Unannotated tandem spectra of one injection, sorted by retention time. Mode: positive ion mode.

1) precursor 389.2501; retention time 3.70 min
174.9005	6
186.0796	11
241.0137	5
322.1639	5
324.1255	5
340.9344	8
349.1882	9
389.2491	100

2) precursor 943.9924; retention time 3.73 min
198.1296	7
210.1012	7
257.0927	8
344.1741	8
393.9284	6
412.2377	7
534.2173	7
551.2401	4
559.8491	9
560.9062	4
609.3366	6
658.0145	9
659.0650	4
725.8055	4
790.9253	7
874.0486	4
884.0001	7
889.1276	6
943.9834	100

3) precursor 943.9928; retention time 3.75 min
195.1519	7
228.1353	15
244.1342	8
344.1783	11
355.1574	8
382.7391	10
430.0108	9
438.1469	6
468.1629	5
475.7563	4
480.6871	7
482.7408	8
529.2853	6
540.6323	3
658.3097	11
671.2227	6
682.9833	11
740.2117	4
749.3345	6
827.3837	9
853.7327	4
928.4269	5
941.4449	10
943.9947	100

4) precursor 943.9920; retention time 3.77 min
226.1159	10
344.1965	8
344.9314	4
367.1530	13
431.7990	11
432.7130	7
506.3020	4
512.2114	5
536.3016	4
552.2083	7
574.9435	8
576.3188	10
583.3246	6
585.3425	7
626.3583	7
628.7424	9
657.2193	6
702.6576	6
715.5465	9
770.3268	7
788.1696	5
798.3394	9
817.2637	6
839.9714	6
885.9176	8
902.0070	12
926.5065	7
943.9841	100

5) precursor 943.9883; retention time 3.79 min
128.0824	7
195.1224	11
212.0525	8
214.0618	9
227.1061	9
229.1507	12
275.0932	10
302.1885	4
311.2079	11
344.1970	8
355.1539	6
359.1635	4
456.2674	5
502.8378	11
521.3066	6
534.2499	7
653.3586	5
669.3420	7
678.0964	12
709.2984	13
769.2830	6
790.0020	6
832.0948	6
848.2120	6
881.5054	6
897.4458	4
923.4899	4
943.9936	100

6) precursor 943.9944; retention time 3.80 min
199.0958	7
245.1013	10
295.1827	9
300.1263	7
314.1363	9
340.1485	2
344.1798	9
345.1890	8
356.1144	9
441.2609	9
461.7745	7
484.2520	4
535.1803	9
560.7480	4
572.3248	7
573.2558	9
583.3087	4
585.3192	6
588.8046	4
610.2889	6
610.3312	5
621.9426	7
657.9785	5
696.7166	7
697.6013	7
902.9985	5
943.9964	100

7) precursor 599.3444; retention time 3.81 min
167.1151	4
169.1292	16
197.1273	12
198.1318	4
199.1090	6
199.1417	5
230.1125	17
245.1270	5
279.1717	8
296.1946	9
303.1710	4
313.1536	6
326.2040	4
331.1620	20
342.1754	7
369.2201	5
376.1492	4
376.2220	7
450.2769	5
473.2725	100
474.2814	16
475.2927	6
497.3205	4
528.2938	6
572.3333	7
572.3485	10
573.3013	4
573.3399	9

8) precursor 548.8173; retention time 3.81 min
95.0097	28
131.9812	33
184.1121	27
185.0950	29
200.1352	46
202.1231	45
228.0984	27
228.9138	38
230.1061	42
247.1617	27
279.1704	28
330.9555	27
342.1634	30
360.1868	35
376.2147	40
380.2236	34
397.2401	31
409.2012	77
426.2433	30
448.7730	29
473.2728	100
474.2691	54
474.3018	30
475.2812	43
483.7641	38
507.2682	33
510.5304	27
539.0024	26

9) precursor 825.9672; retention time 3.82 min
248.1080	13
263.9827	18
267.0080	10
268.8750	15
275.0830	14
290.9156	11
299.8987	13
307.1589	12
322.9387	15
339.9078	13
343.1744	11
355.9048	14
359.9000	12
398.2212	13
433.2163	10
438.9428	13
441.1678	14
469.9137	16
471.9162	18
473.3040	15
492.2320	11
524.3037	13
696.9991	13
777.9099	17
780.8795	9
821.4555	10
821.9844	10
825.9728	100

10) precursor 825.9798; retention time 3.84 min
126.0504	49
200.1333	69
213.1223	100
228.8819	49
229.1539	56
245.8998	52
308.8984	48
337.2174	59
360.8988	52
361.1571	41
382.1924	52
385.8031	48
404.2230	67
423.1410	89
467.9326	86
470.8923	65
485.0733	64
583.9324	44
590.1778	43
627.3814	64
644.0287	30
693.3674	43
709.2849	37
735.3476	31
739.3617	35
759.7533	31
767.3460	52
774.3813	35

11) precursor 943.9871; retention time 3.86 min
142.0625	8
162.1266	14
216.9186	12
243.1019	9
286.8988	16
326.2206	7
344.1738	18
435.1767	7
447.1200	6
465.2245	11
474.2577	7
641.1803	10
647.2634	5
694.4197	5
729.2461	10
735.3444	8
745.1984	9
754.3729	7
785.8412	6
788.7590	9
790.3557	11
843.3088	8
879.2261	9
881.1526	7
921.9918	7
927.8175	5
935.3918	13
943.9887	100

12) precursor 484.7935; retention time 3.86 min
120.0785	17
121.0803	14
132.0995	100
133.0974	10
169.1340	17
181.0941	9
187.0170	10
197.1254	10
199.0621	11
199.1133	9
236.1368	9
245.1320	9
262.1531	11
279.1652	12
280.1738	9
291.0276	9
298.1771	39
300.1954	12
342.1455	9
343.0396	12
346.2069	9
376.2147	11
397.2299	9
398.2053	10
419.2548	9
465.1103	10
473.2769	12
474.2766	9

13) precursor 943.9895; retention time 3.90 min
143.0685	8
241.0611	9
249.1308	5
324.1404	6
344.1799	8
407.1944	4
425.2243	6
482.7027	5
505.7726	7
537.2328	6
545.2188	6
549.2890	8
601.3091	6
616.3280	7
649.3126	9
660.3315	7
667.1528	6
783.3149	10
785.7578	6
791.9952	7
796.8288	8
867.4868	6
940.4178	2
940.9792	10
942.2957	4
943.9968	100

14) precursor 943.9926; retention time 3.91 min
198.1176	7
221.0811	6
236.0774	4
245.1207	6
319.1879	8
340.1557	6
353.1726	6
381.1580	4
403.1878	5
425.2479	6
461.1674	5
461.1958	5
462.2524	7
560.2964	11
561.2927	6
577.3123	5
591.3041	5
600.2769	7
630.3178	6
633.4099	6
636.3436	9
666.1525	5
677.9516	4
790.0056	5
835.3970	5
880.9268	4
883.4326	5
943.9881	100

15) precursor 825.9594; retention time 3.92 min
125.9687	19
156.0709	21
213.1600	11
224.9331	12
266.8711	17
271.8987	13
314.1328	10
315.9032	17
325.9346	18
342.1765	26
353.9579	15
360.1930	36
526.2532	17
531.9365	28
559.1885	19
562.2244	13
578.7466	13
581.9587	18
583.9551	12
646.9774	14
693.9218	12
695.5411	13
695.9431	24
728.5716	28
731.4079	11
791.3937	17
824.3543	20
825.9561	100

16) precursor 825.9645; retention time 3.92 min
147.0722	8
200.1439	18
203.1017	14
217.1201	12
225.0924	18
229.1566	11
230.1178	12
234.8602	10
245.8961	10
246.9204	11
248.1168	9
268.8721	9
269.0040	10
269.9326	8
337.8996	18
388.1977	9
411.9266	12
431.8463	12
455.2787	9
477.2439	16
519.3074	10
542.1971	9
581.9481	8
584.3229	10
650.2247	8
789.9673	11
822.0277	19
825.9613	100

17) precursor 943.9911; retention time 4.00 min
116.0710	19
191.0674	19
216.0996	11
227.1109	17
321.1828	11
322.1280	9
342.1697	11
344.1867	13
350.1690	15
358.1814	13
382.0344	10
473.2866	8
522.1561	12
537.2716	20
625.8013	15
629.3354	11
654.4860	14
715.1174	12
718.4139	10
733.9306	7
750.9156	7
764.3840	9
853.3965	10
871.0536	21
887.4543	10
889.9484	10
899.5031	10
943.9875	100

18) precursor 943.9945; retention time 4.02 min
191.1746	5
213.1239	10
245.0760	7
245.1262	7
285.1578	8
337.0894	9
344.1822	11
390.2007	10
401.1598	8
420.1961	6
436.2273	7
450.2013	11
453.9877	8
468.7887	9
470.7583	10
473.2735	9
528.2236	8
543.9364	12
574.2003	8
583.3350	6
584.3119	7
650.3705	5
728.3228	6
785.3412	11
859.7946	6
927.5117	6
929.3901	6
943.9946	100

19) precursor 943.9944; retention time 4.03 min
246.0862	7
287.1447	8
298.1054	5
310.9441	5
340.0985	7
352.0494	5
365.6860	6
391.1731	10
413.2553	7
426.2656	7
431.1652	7
442.1644	5
483.0488	7
522.2294	6
536.1285	7
540.2637	10
555.3422	6
572.3277	7
618.3057	6
640.3311	10
746.4520	5
751.8561	6
778.4424	6
806.9207	5
834.4702	5
888.7354	10
923.9858	7
943.9920	100

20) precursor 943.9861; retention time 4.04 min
85.0425	7
187.1461	4
192.9988	10
218.1115	14
311.0246	8
340.1722	15
344.1049	9
344.1777	10
346.1227	10
376.2168	13
398.1219	11
417.1526	7
465.2210	7
474.2807	6
569.3139	5
572.3300	11
613.3157	6
617.2943	10
620.3452	10
634.3403	6
660.3109	5
695.8165	9
697.3624	11
770.9840	4
840.5574	5
928.7325	4
940.9519	6
943.9822	100

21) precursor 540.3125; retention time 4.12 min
87.0976	27
120.0826	22
169.1381	22
174.0038	35
195.1084	16
199.1025	17
208.0755	22
217.1338	18
218.1257	20
241.9484	18
250.9094	25
279.1694	26
296.1966	28
306.8637	19
342.1810	24
343.1788	17
360.2036	25
383.2058	44
391.2339	31
395.2494	30
409.2075	49
433.9499	29
451.5021	16
473.2712	100
493.3309	18
508.2803	37
509.2633	16
509.9959	33

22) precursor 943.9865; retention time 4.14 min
245.1273	7
305.1235	6
344.1789	4
363.1126	8
376.2247	8
386.1141	7
447.2230	8
490.2899	3
558.3104	5
568.2863	12
605.2460	8
619.9633	10
620.2850	7
693.4329	6
698.3797	4
713.0157	6
774.6440	3
794.8961	6
797.3758	7
806.6143	14
854.3248	3
865.8499	9
898.9946	4
918.3911	5
943.9899	100

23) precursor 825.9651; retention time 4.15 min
155.0628	21
200.1428	11
244.1192	16
248.9148	11
263.8965	15
308.1867	11
331.9028	17
333.9101	11
341.1812	11
359.9076	14
367.9058	14
373.1940	16
471.9108	14
474.2401	16
475.2646	13
492.9019	13
511.2256	11
531.1910	18
556.9809	13
582.9258	14
621.3104	17
662.3951	11
709.3994	13
742.8784	13
751.8450	13
764.4002	11
811.4081	11
825.9640	100

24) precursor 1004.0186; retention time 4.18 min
221.0361	17
343.1700	9
368.4361	14
434.1681	14
480.8273	10
503.2499	8
511.1872	22
582.2464	12
597.2996	15
599.2881	13
599.3308	15
603.3176	9
690.2358	9
700.2897	22
785.4807	7
919.9587	5
920.0892	14
922.9941	14
930.4501	11
943.8486	12
943.9373	25
943.9914	100
945.0111	21
946.0121	8
966.4091	11
1002.4848	10

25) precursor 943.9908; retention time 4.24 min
99.0439	8
155.0657	10
205.1010	5
218.1456	13
238.9981	8
286.1104	9
313.1015	4
454.2358	5
462.2624	7
473.2722	9
477.1639	5
482.2508	11
600.2009	7
725.3530	8
730.3898	5
829.4469	6
855.0345	4
889.1106	4
925.8862	4
932.2416	8
934.5370	9
943.9896	100

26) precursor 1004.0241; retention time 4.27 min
257.0983	8
259.1076	10
289.1592	10
360.1799	12
361.1815	7
403.1876	10
435.7909	15
453.1877	9
489.8891	8
572.7070	5
621.3685	8
635.9544	8
638.3490	9
751.9555	10
757.7789	7
807.4814	4
841.1512	4
844.6693	7
892.6563	4
916.9911	7
943.9874	100
945.0009	42
945.9836	3
948.5593	5
974.5251	5
982.7004	11

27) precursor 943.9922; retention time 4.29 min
199.1063	12
201.1157	5
228.1167	16
228.9159	12
235.9713	5
266.0632	7
294.8960	14
300.1167	10
473.2787	6
496.2603	9
621.9066	7
717.6968	8
742.4034	8
834.4800	6
844.7088	8
882.3317	3
902.0214	13
902.1293	6
943.9962	100

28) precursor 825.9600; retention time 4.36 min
232.9227	11
252.9293	9
253.1435	5
253.8582	4
263.8976	5
393.9272	12
399.9047	14
447.9171	14
451.9305	14
471.8537	8
506.2773	8
524.8150	7
543.0156	8
552.7816	17
555.2986	8
561.9132	19
578.2799	6
599.9444	5
693.9395	3
707.9339	14
821.9205	8
825.9687	100

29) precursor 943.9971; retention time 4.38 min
199.1000	7
232.1317	9
303.1579	5
360.1908	7
449.1324	5
455.1800	7
499.2705	7
538.2619	9
633.8965	4
691.0555	11
789.9783	6
790.9673	7
825.3800	4
901.9900	6
935.5685	3
943.9929	100

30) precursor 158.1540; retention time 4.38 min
158.1110	26
158.1512	100

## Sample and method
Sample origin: Staphylococcus aureus
Acquired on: maXis
Study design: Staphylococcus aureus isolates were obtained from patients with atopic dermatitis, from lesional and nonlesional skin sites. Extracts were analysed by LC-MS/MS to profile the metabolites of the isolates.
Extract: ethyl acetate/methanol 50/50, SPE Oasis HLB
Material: bacterial isolate extract
Clinical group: atopic dermatitis
Title: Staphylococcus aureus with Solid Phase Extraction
